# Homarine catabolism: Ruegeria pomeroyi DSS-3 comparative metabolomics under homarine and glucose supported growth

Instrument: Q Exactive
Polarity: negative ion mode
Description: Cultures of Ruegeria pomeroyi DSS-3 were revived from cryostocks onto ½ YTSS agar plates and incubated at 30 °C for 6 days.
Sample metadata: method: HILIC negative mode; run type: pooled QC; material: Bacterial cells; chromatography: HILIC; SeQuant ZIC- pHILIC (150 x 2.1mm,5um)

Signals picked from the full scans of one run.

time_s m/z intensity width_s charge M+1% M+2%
425 123.066 8.0e4 6 - - -
425 188.057 7.9e4 8 - - -
425 98.035 7.6e4 10 - - -
425 104.024 7.2e4 5 - - -
425 156.056 7.0e4 17 - - -
425 154.061 6.5e4 5 - - -
425 138.030 6.2e4 9 - - -
425 256.086 6.0e4 12 - - -
425 84.027 5.3e4 9 - - -
425 100.003 4.7e4 8 - - -
425 87.019 4.1e4 9 - - -
429 130.086 6.2e4 16 - - -
430 61.017 1.6e5 5 - - -
430 115.075 1.2e5 32 - - -
430 214.081 1.0e5 11 - - -
430 159.029 8.0e4 18 - - -
431 128.993 4.7e4 24 - - -
431 332.884 4.6e4 25 - - -
432 302.000 4.4e4 16 - - -
435 115.002 4.9e4 37 - - -
436 131.035 4.0e5 4 - - -
436 118.040 3.8e5 4 - - -
436 171.067 3.7e5 4 - - -
436 130.040 3.4e5 7 - - -
436 148.051 3.2e5 6 - - -
436 163.062 3.0e5 6 - - -
436 157.051 3.0e5 6 - - -
436 135.067 2.8e5 5 - - -
436 147.067 2.7e5 5 - - -
436 122.035 2.6e5 6 - - -
436 107.043 2.6e5 11 - - -
436 175.062 2.4e5 5 - - -
436 172.062 1.8e5 5 - - -
436 177.077 1.6e5 6 - - -
436 202.073 1.5e5 6 - - -
436 200.094 1.3e5 6 - - -
436 161.046 1.2e5 4 - - -
436 174.078 1.1e5 4 - - -
436 191.093 9.3e4 9 - - -
436 135.055 7.9e4 8 - - -
436 201.077 7.4e4 4 - - -
436 156.996 7.2e4 44 - - -
436 120.019 5.6e4 6 - - -
436 204.089 5.5e4 6 - - -
436 239.105 5.4e4 8 - - -
436 135.030 5.2e4 11 - - -
436 151.050 3.8e4 9 - - -
437 136.051 2.4e5 7 - - -
437 123.055 2.0e5 10 - - -
437 111.055 1.4e5 6 - - -
437 134.071 1.1e5 6 - - -
437 98.035 5.8e4 5 - - -
437 199.073 4.5e4 6 - - -
438 66.008 2.2e5 6 - - -
438 84.019 7.1e4 6 - - -
438 76.987 5.6e4 14 - - -
440 165.019 1.0e5 70 - - -
440 61.026 4.3e4 27 - - -
441 174.961 4.7e4 88 - - -
441 115.033 4.0e4 14 - - -
442 61.016 1.4e5 14 - - -
442 162.041 1.1e5 15 - - -
442 123.901 5.4e4 42 - - -
442 286.912 4.0e4 27 - - -
443 156.943 7.6e4 45 - - -
443 195.905 4.1e4 20 - - -
445 150.066 4.1e5 4 - - -
445 92.024 4.0e5 4 - - -
445 186.078 3.6e5 4 - - -
445 162.066 3.5e5 5 - - -
445 177.077 3.4e5 5 - - -
445 202.073 3.4e5 6 - - -
445 189.077 3.4e5 6 - - -
445 161.046 3.0e5 5 - - -
445 124.050 2.9e5 4 - - -
445 149.046 2.8e5 5 - - -
445 90.008 2.7e5 9 - - -
445 119.024 2.7e5 7 - - -
445 146.071 2.5e5 5 - - -
445 173.082 2.4e5 5 - - -
445 151.062 2.4e5 15 - - -
445 133.040 2.3e5 6 - - -
445 144.056 2.2e5 5 - - -
445 160.051 2.1e5 6 - - -
445 108.055 2.1e5 5 - - -
445 96.959 2.1e5 5 - - -
445 121.040 2.0e5 5 - - -
445 216.088 2.0e5 7 - - -
445 173.046 2.0e5 8 - - -
445 138.066 2.0e5 4 - - -
445 100.945 1.9e5 24 - - -
445 108.019 1.9e5 6 - - -
445 190.073 1.9e5 6 - - -
445 198.078 1.9e5 5 - - -
445 146.035 1.8e5 7 - - -
445 174.078 1.8e5 8 - - -
445 137.035 1.6e5 4 - - -
445 116.024 1.6e5 5 - - -
445 225.089 1.5e5 7 - - -
445 188.093 1.5e5 4 - - -
